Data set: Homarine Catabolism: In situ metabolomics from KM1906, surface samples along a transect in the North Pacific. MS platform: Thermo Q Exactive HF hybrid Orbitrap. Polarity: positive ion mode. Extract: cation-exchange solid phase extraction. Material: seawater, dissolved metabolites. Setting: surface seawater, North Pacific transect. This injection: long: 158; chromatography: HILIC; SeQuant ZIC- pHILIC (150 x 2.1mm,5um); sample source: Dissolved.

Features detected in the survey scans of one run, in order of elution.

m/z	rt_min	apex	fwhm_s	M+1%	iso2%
314.147	15.12	1.6e4	45	-	-
316.189	15.12	1.4e4	41	-	-
340.349	15.14	1.6e4	20	-	-
101.108	15.14	1.5e4	119	-	-
141.047	15.14	1.5e4	24	-	-
274.894	15.15	1.9e4	44	-	-
230.175	15.15	1.6e4	56	-	-
101.035	15.15	1.5e4	35	-	-
119.062	15.15	1.4e4	31	-	-
105.043	15.17	4.6e4	29	-	-
202.144	15.17	2.0e4	9	-	-
178.036	15.19	1.9e4	28	-	-
279.903	15.19	1.7e4	42	-	-
266.915	15.19	1.5e4	27	-	-
144.081	15.19	1.4e4	13	-	-
441.904	15.19	1.4e4	8	-	-
416.862	15.20	1.7e4	64	-	-
604.822	15.20	1.5e4	61	-	-
150.092	15.22	1.5e4	44	-	-
178.986	15.23	2.2e4	63	-	-
200.968	15.23	1.8e4	57	-	-
100.051	15.23	1.5e4	31	-	-
170.118	15.23	1.4e4	9	-	-
66.035	15.25	1.7e4	16	-	-
172.097	15.25	1.4e4	21	-	-
207.018	15.26	2.4e4	52	-	-
164.971	15.26	1.5e4	26	-	-
230.916	15.26	1.4e4	42	-	-
72.045	15.28	1.7e4	13	-	-
124.041	15.31	1.7e4	24	-	-
193.002	15.34	2.1e4	86	-	-
458.914	15.41	1.7e4	18	-	-
144.081	15.41	1.6e4	32	-	-
212.165	15.41	1.6e4	31	-	-
101.080	15.41	1.5e4	23	-	-
360.181	15.41	1.5e4	35	-	-
183.965	15.41	1.4e4	18	-	-
156.991	15.42	5.6e4	4	-	-
342.107	15.42	1.4e4	4	-	-
480.862	15.44	1.7e4	21	-	-
462.147	15.44	1.5e4	15	-	-
547.916	15.45	1.6e4	38	-	-
77.039	15.47	3.9e4	48	-	-
314.147	15.50	1.5e4	80	-	-
101.035	15.51	1.5e4	25	-	-
90.056	15.51	1.5e4	9	-	-
73.040	15.51	1.4e4	15	-	-
469.939	15.53	5.8e4	176	-	-
402.885	15.53	3.8e4	42	-	-
364.867	15.53	1.6e4	23	-	-
366.373	15.53	1.5e4	8	-	-
678.827	15.55	1.5e4	20	-	-
212.165	15.56	1.6e4	10	-	-
75.094	15.58	1.5e4	60	-	-
124.041	15.59	2.1e4	19	-	-
401.888	15.61	6.1e4	183	-	-
295.973	15.61	1.6e4	42	-	-
208.127	15.61	1.5e4	37	-	-
393.958	15.66	2.6e4	9	-	-
229.199	15.66	1.6e4	33	-	-
378.863	15.66	1.5e4	13	-	-
280.163	15.66	1.5e4	43	-	-
379.902	15.67	1.6e4	56	-	-
596.879	15.69	2.3e4	87	-	-
340.268	15.69	2.0e4	102	-	-
227.284	15.69	1.6e4	44	-	-
656.846	15.69	1.5e4	24	-	-
180.102	15.69	1.4e4	13	-	-
93.070	15.70	1.4e4	26	-	-
249.185	15.72	1.5e4	40	-	-
176.962	15.72	1.5e4	9	-	-
158.097	15.73	1.5e4	19	-	-
82.053	15.73	1.5e4	69	-	-
202.144	15.75	2.0e4	188	-	-
506.854	15.75	1.5e4	6	-	-
447.348	15.78	1.4e4	28	-	-
468.943	15.80	1.9e4	156	-	-
521.877	15.81	1.8e4	50	-	-
499.894	15.81	1.5e4	67	-	-
140.107	15.81	1.5e4	9	-	-
143.011	15.81	1.5e4	56	-	-
518.902	15.83	3.4e4	72	-	-
392.961	15.84	3.6e4	88	-	-
573.913	15.86	1.7e4	22	-	-
656.846	15.86	1.7e4	4	-	-
356.280	15.88	1.5e4	35	-	-
66.035	15.88	1.5e4	40	-	-
500.891	15.89	3.2e4	83	-	-
230.175	15.94	1.7e4	42	-	-
364.867	15.94	1.6e4	13	-	-
284.295	15.95	1.4e4	31	-	-
435.951	15.97	2.2e4	91	-	-
471.936	15.97	1.6e4	34	-	-
151.097	15.99	1.8e4	41	-	-
227.279	15.99	1.6e4	7	-	-
440.907	16.00	2.7e4	142	-	-
600.850	16.00	2.5e4	125	-	-
547.916	16.00	1.8e4	84	-	-
209.154	16.00	1.7e4	102	-	-
100.040	16.00	1.7e4	122	-	-
